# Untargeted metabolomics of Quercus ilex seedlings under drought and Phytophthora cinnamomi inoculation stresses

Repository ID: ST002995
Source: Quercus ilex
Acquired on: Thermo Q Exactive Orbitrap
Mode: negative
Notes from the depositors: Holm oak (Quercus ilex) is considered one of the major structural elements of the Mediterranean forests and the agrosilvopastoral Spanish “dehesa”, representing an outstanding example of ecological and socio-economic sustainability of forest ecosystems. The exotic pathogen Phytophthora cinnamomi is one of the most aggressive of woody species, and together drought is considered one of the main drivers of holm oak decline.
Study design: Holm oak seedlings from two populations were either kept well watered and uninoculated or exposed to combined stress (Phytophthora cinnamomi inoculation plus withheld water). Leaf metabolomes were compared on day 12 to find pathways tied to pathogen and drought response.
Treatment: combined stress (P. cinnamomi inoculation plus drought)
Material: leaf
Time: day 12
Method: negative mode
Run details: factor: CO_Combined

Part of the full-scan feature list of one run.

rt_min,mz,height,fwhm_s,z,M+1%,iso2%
0.44,264.9343,2.5e7,1,1,5,8
0.44,180.9730,2.0e7,2,1,3,-
0.44,248.9603,1.9e7,2,1,5,2
0.44,348.8955,1.5e7,1,1,6,14
0.44,280.9081,1.5e7,1,1,4,15
0.44,332.9216,1.5e7,1,-,-,-
0.44,196.9468,1.0e7,2,-,-,-
0.44,416.8830,8.7e6,1,-,-,-
0.44,173.1042,1.2e7,2,1,6,-
0.45,199.0335,4.6e7,1,-,-,-
0.45,131.0460,3.4e8,1,-,-,-
0.45,112.9855,2.2e8,3,1,2,-
0.45,311.1094,6.3e7,2,1,11,3
0.45,285.0814,1.4e7,1,-,-,-
0.45,284.0985,1.4e7,1,-,-,-
0.45,164.9568,8.7e6,2,-,-,-
0.46,293.0489,3.7e7,1,1,9,-
0.46,145.0616,1.0e7,2,-,-,-
0.46,189.0047,8.4e6,1,-,-,-
0.47,132.0300,9.2e7,1,1,4,1
0.47,229.0227,1.2e7,2,-,-,-
0.47,275.0537,1.1e7,2,-,-,-
0.47,154.9280,8.4e6,1,-,-,-
0.47,215.0327,1.7e9,2,1,6,33
0.47,96.9599,1.9e8,1,-,-,-
0.47,199.0377,1.3e8,1,1,6,32
0.47,96.9694,1.1e8,2,-,-,-
0.47,193.0351,9.3e7,2,1,8,2
0.47,245.0429,4.0e7,2,1,8,31
0.47,293.0988,3.1e7,2,1,12,-
0.47,78.9589,9.5e6,2,-,-,-
0.48,209.0665,4.0e8,2,1,8,2
0.48,277.0327,3.6e8,2,1,6,2
0.48,195.0508,2.5e8,2,1,6,1
0.48,146.0457,1.7e8,2,1,5,1
0.48,209.0301,9.4e7,2,1,7,1
0.48,383.0996,1.9e7,2,1,13,-
0.48,71.0137,1.5e7,1,1,6,-
0.48,217.0474,1.3e7,2,-,-,-
0.48,337.0943,1.0e7,1,1,14,-
0.48,128.0352,9.3e6,1,-,-,-
0.48,259.0219,8.9e6,2,-,-,-
0.48,165.0402,1.4e9,2,1,5,1
0.48,96.9694,1.1e8,2,-,-,-
0.48,353.0891,1.0e8,2,1,12,8
0.48,101.0242,4.5e7,1,1,5,-
0.48,352.0928,2.7e7,1,-,-,-
0.48,317.0543,2.0e7,2,1,11,-
0.48,307.0432,2.0e7,2,-,-,-
0.48,339.0734,1.5e7,2,1,9,7
0.48,163.0611,1.4e7,2,1,7,-
0.48,105.0191,1.0e7,2,-,-,-
0.48,366.1082,8.8e6,1,-,-,-
0.49,179.0559,4.3e8,2,1,7,1
0.49,225.0614,2.7e8,3,1,8,2
0.49,96.9599,2.5e8,1,-,-,-
0.49,237.0614,2.2e8,1,1,8,-
0.49,161.0454,1.0e8,2,1,7,1
0.49,242.0516,1.0e8,1,1,7,-
0.49,89.0243,8.9e7,2,1,4,-
0.49,113.0243,6.4e7,2,1,6,-
0.49,168.9810,5.1e7,2,1,3,5
0.49,143.0347,3.8e7,2,1,8,-
0.49,119.0348,3.8e7,2,1,5,-
0.49,367.1045,3.4e7,1,1,12,-
0.49,423.0911,3.0e7,2,1,13,-
0.49,345.1033,2.9e7,2,-,-,-
0.49,71.0137,2.4e7,2,1,4,-
0.49,361.0902,2.1e7,2,-,-,-
0.49,131.0348,2.0e7,2,1,6,-
0.49,87.0085,1.8e7,1,-,-,-
0.49,423.0801,1.8e7,1,1,14,-
0.49,239.0769,1.6e7,2,-,-,-
0.49,335.0286,1.5e7,1,-,-,-
0.49,98.9558,1.5e7,2,-,-,-
0.49,124.9912,1.1e7,1,-,-,-
0.49,397.0788,9.2e6,1,-,-,-
0.49,425.1100,8.9e6,1,-,-,-
0.49,223.0457,2.5e8,1,1,8,2
0.49,135.0297,1.3e8,1,1,5,-
0.49,207.0508,6.2e7,2,1,8,-
0.49,439.0867,3.1e7,1,-,-,-
0.49,327.0928,3.0e7,1,1,13,-
0.49,129.0192,2.1e7,2,1,7,-
0.49,182.9965,2.0e7,1,-,-,-
0.49,177.0402,1.9e7,4,1,6,-
0.49,377.0851,1.8e7,2,1,10,27
0.49,387.1139,1.6e7,2,1,10,-
0.49,439.0741,1.4e7,2,1,10,-
0.49,323.0786,9.3e6,1,-,-,-
0.49,341.1084,8.6e6,3,-,-,-
0.50,371.1190,1.4e8,2,1,14,3
0.50,379.1047,6.4e7,2,1,12,-
0.50,365.0889,2.6e7,2,-,-,-
0.50,221.0300,2.0e7,2,-,-,-
0.50,254.0515,1.9e7,1,-,-,-
0.50,378.1085,1.7e7,1,-,-,-
0.50,357.1033,1.3e7,2,1,14,-
0.50,335.0785,1.3e7,1,-,-,-
0.50,262.0565,1.2e7,2,-,-,-
0.50,191.0559,2.7e9,3,1,8,1
0.50,383.1192,1.2e9,2,1,16,-
0.50,391.1051,4.5e8,2,-,-,-
0.50,289.0328,1.6e8,4,1,7,2
0.50,205.0350,6.0e7,2,1,8,-
0.50,289.0234,4.6e7,4,-,-,-
0.50,533.1715,4.3e7,2,1,20,-
0.50,134.0174,3.0e7,1,-,-,-
0.50,267.0719,2.1e7,2,1,9,-
0.50,401.1294,1.5e7,2,-,-,-
0.50,459.1351,1.2e7,2,-,-,-
0.50,152.9861,9.2e6,2,-,-,-
0.51,481.0618,3.2e7,2,1,23,-
0.51,147.0297,8.7e6,5,-,-,-
0.51,317.0638,6.7e7,2,1,10,2
0.51,325.0772,1.7e7,3,1,11,-
0.51,349.0941,1.1e7,3,1,16,-
0.52,333.0631,1.3e8,3,1,12,3
0.52,332.0667,3.4e7,3,-,-,-
0.52,173.0089,2.6e7,3,1,7,-
0.52,125.0007,1.7e7,1,-,-,-
0.52,96.9694,1.2e7,1,-,-,-
0.53,305.0486,1.7e7,3,1,15,-
0.53,133.0141,9.7e8,6,1,4,1
0.53,191.0198,6.2e8,3,1,6,1
0.53,115.0035,5.3e7,6,1,4,-
0.53,391.0687,2.6e7,3,1,14,4
0.53,149.0453,2.3e7,7,-,-,-
0.54,111.0086,2.2e7,3,1,4,-
0.55,96.9600,6.1e7,3,-,-,-
0.57,113.9887,9.7e6,1,-,-,-
0.57,230.9908,8.8e6,4,1,5,-
0.57,275.0215,4.8e7,5,1,9,-
0.57,274.0251,1.2e7,5,1,11,37
0.58,289.0171,9.6e6,3,1,9,-
0.58,128.0352,4.9e7,2,-,-,-
0.62,112.9855,5.8e8,6,1,2,-
0.62,226.9782,1.6e7,6,-,-,-
0.64,96.9695,5.8e7,6,-,-,-
0.67,116.9284,8.9e6,13,-,-,-
0.69,96.9695,6.0e7,3,-,-,-
0.72,96.9695,6.3e7,4,-,-,-
0.73,128.0352,8.7e7,9,-,-,-
0.74,91.0036,9.9e6,111,-,-,-
0.75,112.9855,3.1e8,11,-,-,-
0.77,128.0352,1.1e8,5,1,6,1
0.78,226.0120,1.1e7,10,1,6,-
0.79,96.9695,6.3e7,5,-,-,-
0.82,117.0192,3.1e7,11,1,5,1
0.82,116.9284,1.1e7,7,-,-,-
0.87,96.9695,6.4e7,3,-,-,-
0.89,116.9284,1.0e7,3,-,-,-
0.89,194.9463,1.0e7,47,-,-,-
0.92,96.9695,6.5e7,3,-,-,-
0.94,116.9284,9.5e6,1,-,-,-
0.98,112.9855,2.9e8,6,-,-,-
0.98,96.9695,6.5e7,2,1,0,-
0.98,116.9284,1.0e7,6,-,-,-
1.06,96.9696,5.9e7,2,-,-,-
1.06,116.9284,9.3e6,2,-,-,-
1.09,112.9855,2.9e8,5,-,-,-
1.09,283.0069,1.4e7,14,1,10,-
1.09,116.9284,9.6e6,2,-,-,-
1.12,112.9855,3.0e8,5,-,-,-
1.12,96.9695,5.9e7,5,-,-,-
1.12,116.9284,9.8e6,19,-,-,-
1.18,96.9695,5.0e7,1,-,-,-
1.20,112.9855,3.0e8,7,-,-,-
1.22,169.0141,6.4e7,13,1,8,1
1.26,96.9695,5.5e7,6,-,-,-
1.28,550.0308,1.3e7,8,2,58,-
1.35,112.9855,2.8e8,5,-,-,-
1.35,96.9695,5.5e7,7,-,-,-
1.42,686.5665,1.4e7,7,-,-,-
1.43,686.0649,2.1e7,7,1,31,3
1.45,96.9695,5.1e7,5,1,0,-
1.49,112.9855,2.8e8,4,-,-,-
1.50,441.0441,2.4e7,10,1,15,4
1.52,343.0667,1.1e8,9,1,15,-
1.60,112.9855,2.7e8,4,-,-,-
1.63,112.9854,2.7e8,2,-,-,-
1.71,466.0279,1.7e7,6,1,14,1
1.72,112.9854,2.9e8,4,-,-,-
1.72,96.9695,5.9e7,2,-,-,-
1.72,116.9283,8.8e6,4,-,-,-
1.80,112.9854,3.1e8,2,-,-,-
1.80,96.9695,6.2e7,8,-,-,-
1.83,112.9854,2.8e8,1,-,-,-
1.85,116.9283,8.7e6,5,-,-,-
1.91,112.9854,3.0e8,2,-,-,-
1.92,96.9695,6.0e7,4,-,-,-
1.93,112.9854,3.0e8,1,-,-,-
1.94,96.9695,5.3e7,2,-,-,-
1.95,112.9854,2.9e8,2,-,-,-
2.00,112.9854,3.0e8,3,-,-,-
2.05,112.9854,3.1e8,3,-,-,-
2.05,96.9695,6.1e7,2,-,-,-
2.05,116.9283,8.9e6,5,-,-,-
2.08,96.9695,6.0e7,3,-,-,-
2.08,116.9283,9.2e6,2,-,-,-
2.15,112.9855,3.1e8,2,-,-,-
2.15,96.9695,6.1e7,4,-,-,-
2.15,116.9284,9.7e6,4,-,-,-
2.23,112.9855,3.1e8,5,-,-,-
2.25,116.9284,9.7e6,7,-,-,-
2.28,305.0665,1.6e7,7,1,16,2
2.35,116.9284,9.3e6,4,-,-,-
2.36,112.9855,3.0e8,4,-,-,-
2.36,96.9695,5.7e7,1,-,-,-
2.39,112.9855,3.0e8,2,-,-,-
2.42,96.9695,6.2e7,3,-,-,-
2.43,91.0036,8.5e6,10,-,-,-
2.49,112.9855,3.0e8,3,1,2,-
2.49,96.9695,6.1e7,8,-,-,-
2.54,116.9284,1.0e7,13,-,-,-
2.58,112.9855,3.0e8,3,-,-,-
2.62,112.9855,2.9e8,1,-,-,-
2.63,116.9284,9.8e6,4,-,-,-
2.66,96.9695,6.2e7,7,-,-,-
2.74,96.9695,6.3e7,3,-,-,-
2.75,116.9284,1.1e7,6,-,-,-
2.75,112.9855,2.8e8,2,-,-,-
2.81,116.9283,1.0e7,2,-,-,-
2.83,112.9855,3.1e8,4,-,-,-
2.83,96.9695,6.7e7,5,-,-,-
2.83,116.9284,1.1e7,6,-,-,-
2.86,96.9695,6.6e7,4,1,0,-
2.87,164.9568,8.8e6,101,-,-,-
2.87,91.0036,8.9e6,9,-,-,-
2.94,112.9855,3.1e8,3,-,-,-
2.94,116.9284,1.0e7,1,-,-,-
2.95,96.9695,6.3e7,3,-,-,-
2.97,112.9854,3.3e8,2,-,-,-
2.97,91.0036,8.5e6,54,-,-,-
2.98,116.9283,1.0e7,4,-,-,-
3.02,112.9854,3.3e8,4,1,2,-
3.04,116.9283,9.8e6,3,-,-,-
3.08,112.9854,3.1e8,2,-,-,-
3.10,96.9695,5.0e7,3,-,-,-
3.13,686.0647,9.4e6,4,2,76,-
3.13,116.9284,8.8e6,4,-,-,-
3.18,112.9855,3.0e8,1,-,-,-
3.21,112.9855,3.1e8,4,-,-,-
3.21,117.0555,2.1e7,2,-,-,-
3.21,96.9695,4.2e7,3,-,-,-
3.23,117.0555,2.3e7,2,1,6,1
3.25,783.0681,1.5e7,3,1,39,10
3.25,391.0305,9.4e6,3,2,39,-
3.28,112.9855,2.9e8,2,-,-,-
3.31,112.9855,3.2e8,5,-,-,-
3.36,602.0630,1.5e8,3,2,60,-
3.36,651.0505,1.1e7,3,2,61,-
3.39,96.9695,3.4e7,2,-,-,-
3.41,112.9855,2.9e8,3,-,-,-
3.45,96.9695,3.9e7,4,-,-,-
3.48,96.9695,3.6e7,3,-,-,-
3.49,153.0191,1.0e7,2,1,8,1
3.52,112.9854,2.8e8,2,-,-,-
3.55,96.9695,3.6e7,1,-,-,-
3.56,112.9854,2.9e8,1,-,-,-
3.56,96.9695,4.0e7,2,-,-,-
3.60,577.1354,7.8e7,3,1,32,7
3.60,675.1113,8.6e6,3,1,34,8
3.63,112.9855,2.7e8,4,-,-,-
3.63,285.0614,1.4e7,5,1,13,2
3.63,96.9695,4.0e7,5,-,-,-
3.65,447.1141,1.0e7,5,1,20,4
3.65,112.9855,2.9e8,3,-,-,-
3.70,161.0818,1.2e7,4,1,8,1
3.72,603.0684,9.6e6,3,2,50,-
3.72,112.9855,2.9e8,3,-,-,-
3.76,96.9695,3.8e7,7,-,-,-
3.78,96.9695,3.7e7,3,-,-,-
3.81,112.9854,3.0e8,7,1,2,-
3.82,602.0619,3.0e7,3,2,57,-
3.82,116.9283,1.2e7,4,-,-,-
3.83,747.1010,1.2e7,2,2,75,-
3.84,137.0241,9.5e6,3,1,10,-
3.86,116.9283,1.4e7,4,-,-,-
3.86,289.0715,1.1e9,4,1,16,2
3.86,579.1509,2.6e8,3,1,33,7
3.86,387.0485,9.8e7,4,1,17,-
3.86,335.0770,7.8e7,5,1,18,3
3.86,403.0641,6.4e7,4,1,18,3
3.86,325.0480,5.9e7,4,1,17,34
3.86,137.0241,1.0e7,3,1,9,-
3.87,357.0586,2.4e7,5,1,19,3
3.87,287.0558,1.5e7,5,1,16,56
3.88,627.1711,1.2e7,3,1,32,9
3.88,337.0926,6.3e7,3,1,17,3
3.92,112.9854,3.1e8,4,-,-,-
3.92,96.9695,3.5e7,6,-,-,-
3.99,96.9695,3.5e7,4,-,-,-
4.04,112.9854,2.9e8,2,-,-,-
4.06,401.1085,1.3e7,3,1,19,3
4.06,577.1345,8.9e6,3,1,32,8
4.08,112.9854,3.0e8,4,-,-,-
4.08,483.1141,1.2e7,3,1,24,4
4.10,188.0351,1.3e7,3,1,10,-
4.15,369.0822,8.9e6,3,1,19,3
4.15,285.1342,2.2e7,3,1,15,2
4.15,417.1036,1.1e7,3,1,19,5
4.20,453.1037,1.8e7,4,1,22,4
4.20,112.9855,3.1e8,5,-,-,-
4.21,729.1455,1.1e7,3,1,41,12
4.23,443.1921,2.6e7,3,1,22,4
4.25,112.9855,3.0e8,4,-,-,-
4.26,96.9695,3.6e7,14,-,-,-
4.31,96.9695,3.4e7,4,-,-,-
4.35,291.0145,1.3e7,5,1,14,2
4.35,527.0642,1.1e7,3,2,53,-
4.38,112.9854,3.1e8,3,-,-,-
4.38,96.9695,3.6e7,6,-,-,-
4.40,112.9854,3.0e8,1,-,-,-
4.41,425.1663,2.0e7,3,1,19,4
4.41,346.1139,1.1e7,3,1,14,3
4.42,577.1346,2.1e7,2,1,32,7
4.44,161.0817,5.0e7,3,1,7,1
4.45,305.0698,2.4e7,3,1,12,5
4.48,112.9854,3.2e8,4,-,-,-
4.49,531.1925,8.6e6,3,1,22,6
4.50,96.9695,3.5e7,4,-,-,-
4.51,289.0716,1.0e7,3,1,16,2
4.56,96.9695,3.6e7,6,-,-,-
4.56,469.0044,1.1e7,3,1,24,5
4.57,397.1347,1.3e7,3,1,16,4
4.57,449.1083,1.0e7,3,1,19,4
4.60,501.1824,1.3e7,3,1,20,5
4.60,371.0979,9.0e6,3,1,18,3
4.61,425.1664,2.6e7,3,1,19,4
4.63,112.9854,3.4e8,3,1,2,-
4.63,323.1343,8.8e6,3,1,15,2
4.64,179.0712,2.5e7,3,1,11,-
4.67,96.9695,3.6e7,4,-,-,-
4.68,116.9283,9.0e6,3,-,-,-
4.70,337.0926,8.8e6,3,1,16,2
4.73,112.9854,3.4e8,5,-,-,-
4.73,96.9695,3.4e7,3,-,-,-
4.75,327.1083,6.3e7,3,1,16,2
4.75,112.9854,3.2e8,2,-,-,-
4.78,96.9695,3.2e7,1,-,-,-
4.78,397.1347,1.1e7,3,1,16,4
4.81,131.0711,2.5e8,1,-,-,-
4.81,96.9695,3.3e7,2,-,-,-
4.81,287.0559,1.1e7,3,1,16,2
4.81,116.9283,9.7e6,6,-,-,-
4.82,131.0711,2.9e8,2,1,7,1
4.82,199.0586,1.5e7,3,1,7,1
4.84,112.9855,3.4e8,4,-,-,-
4.84,96.9695,3.3e7,3,-,-,-
4.88,181.0869,1.6e7,3,1,10,-
4.91,116.9283,9.6e6,7,-,-,-
4.92,112.9854,3.4e8,7,1,2,-
4.92,96.9695,3.0e7,2,-,-,-
4.92,463.0515,1.9e7,3,1,23,5
4.92,201.1131,1.8e7,3,1,11,-
4.93,421.1631,1.2e7,3,1,22,32
4.94,431.1920,1.8e8,3,1,22,4
4.94,499.1797,4.7e7,3,1,22,4
4.94,483.1633,1.4e7,3,1,24,5
4.94,116.9283,8.7e6,1,-,-,-
4.94,96.9695,2.8e7,1,-,-,-
4.96,163.0399,3.0e7,3,1,10,-
4.97,116.9283,1.0e7,2,-,-,-
4.98,96.9695,3.5e7,8,-,-,-
5.00,515.1974,1.2e7,3,1,23,6
5.01,371.0981,7.4e7,3,1,18,3
5.10,385.1137,1.5e7,3,1,19,3
5.11,112.9854,3.3e8,1,-,-,-
5.13,165.0554,2.8e7,1,-,-,-
5.14,96.9695,3.6e7,4,-,-,-
5.14,199.0974,2.0e7,3,1,9,-
5.14,116.9283,1.2e7,6,-,-,-
5.15,165.0555,3.7e7,2,1,10,1
5.15,303.0507,8.8e6,3,1,17,2
5.19,409.1347,1.1e7,3,1,17,4
5.20,203.1288,1.5e7,3,1,10,-
5.20,96.9695,3.3e7,3,-,-,-
5.20,116.9283,1.1e7,3,-,-,-
5.22,201.1131,9.2e6,3,1,12,-
5.23,96.9695,3.3e7,2,-,-,-
5.26,537.1972,9.0e6,3,1,27,6
5.27,387.1657,1.2e7,3,1,20,2
5.27,477.1398,1.2e7,3,1,26,4
5.28,96.9695,3.2e7,3,-,-,-
5.29,112.9854,3.9e8,6,1,2,-
5.29,167.0347,3.0e7,1,-,-,-
5.29,116.9283,1.9e7,5,-,-,-
5.30,269.1393,2.2e8,3,1,15,1
5.30,96.9695,3.4e7,2,-,-,-
5.30,337.1265,1.2e7,3,1,17,2
5.30,113.9887,9.1e6,2,-,-,-
5.31,167.0347,7.0e7,3,1,8,1
5.31,485.1872,2.1e7,3,1,22,5
5.31,281.0275,9.1e6,3,1,11,-
5.34,189.0767,1.8e7,3,1,9,-
5.34,257.0641,9.4e6,3,1,10,21
5.34,113.0606,8.4e6,3,1,7,-
5.36,385.1138,2.2e7,3,1,19,3
5.36,507.1499,1.9e7,3,1,27,5
